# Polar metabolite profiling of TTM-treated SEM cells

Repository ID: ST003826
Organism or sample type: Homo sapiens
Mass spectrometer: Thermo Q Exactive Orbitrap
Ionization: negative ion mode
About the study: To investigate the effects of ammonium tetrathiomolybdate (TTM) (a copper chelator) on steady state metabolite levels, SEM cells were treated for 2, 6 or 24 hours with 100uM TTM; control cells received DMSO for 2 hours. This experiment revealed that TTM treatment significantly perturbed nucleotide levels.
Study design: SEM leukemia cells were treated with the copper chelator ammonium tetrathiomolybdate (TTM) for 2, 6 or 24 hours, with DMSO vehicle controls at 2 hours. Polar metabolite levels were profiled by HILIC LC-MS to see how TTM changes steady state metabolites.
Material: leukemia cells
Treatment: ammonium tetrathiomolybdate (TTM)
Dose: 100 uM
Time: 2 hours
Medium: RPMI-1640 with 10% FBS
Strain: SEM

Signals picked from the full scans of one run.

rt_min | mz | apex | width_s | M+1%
9.52 | 381.084 | 8.8e5 | 10 | -
9.52 | 218.067 | 8.7e5 | 15 | -
9.52 | 479.084 | 8.7e5 | 10 | -
9.52 | 270.061 | 8.5e5 | 20 | -
9.52 | 138.986 | 8.5e5 | 13 | -
9.52 | 246.061 | 8.3e5 | 50 | -
9.52 | 381.068 | 7.7e5 | 14 | -
9.52 | 391.069 | 7.7e5 | 21 | -
9.52 | 269.030 | 7.4e5 | 56 | -
9.52 | 241.035 | 7.2e5 | 28 | -
9.52 | 239.019 | 6.9e5 | 20 | -
9.52 | 397.099 | 6.7e5 | 22 | -
9.52 | 248.058 | 6.4e5 | 8 | -
9.52 | 185.045 | 6.1e5 | 60 | -
9.52 | 322.094 | 5.8e5 | 11 | -
9.52 | 449.093 | 5.7e5 | 40 | -
9.52 | 340.067 | 5.7e5 | 17 | -
9.52 | 401.072 | 5.6e5 | 23 | -
9.52 | 376.088 | 5.3e5 | 18 | -
9.52 | 296.098 | 5.3e5 | 23 | -
9.52 | 172.025 | 5.1e5 | 20 | -
9.52 | 336.074 | 5.1e5 | 10 | -
9.52 | 447.078 | 5.0e5 | 10 | -
9.52 | 343.067 | 5.0e5 | 37 | -
9.52 | 348.074 | 4.9e5 | 15 | -
9.52 | 313.056 | 4.8e5 | 21 | -
9.52 | 360.093 | 4.6e5 | 29 | -
9.52 | 406.099 | 4.6e5 | 29 | -
9.52 | 333.083 | 4.4e5 | 23 | -
9.52 | 361.058 | 4.3e5 | 9 | -
9.52 | 400.088 | 4.3e5 | 12 | -
9.52 | 285.061 | 4.3e5 | 29 | -
9.52 | 493.100 | 4.2e5 | 13 | -
9.52 | 408.083 | 4.1e5 | 36 | -
9.52 | 232.036 | 4.1e5 | 10 | -
9.52 | 391.051 | 4.0e5 | 10 | -
9.52 | 453.088 | 4.0e5 | 26 | -
9.52 | 108.042 | 3.8e5 | 13 | -
9.52 | 436.090 | 3.8e5 | 7 | -
9.52 | 195.030 | 3.8e5 | 25 | -
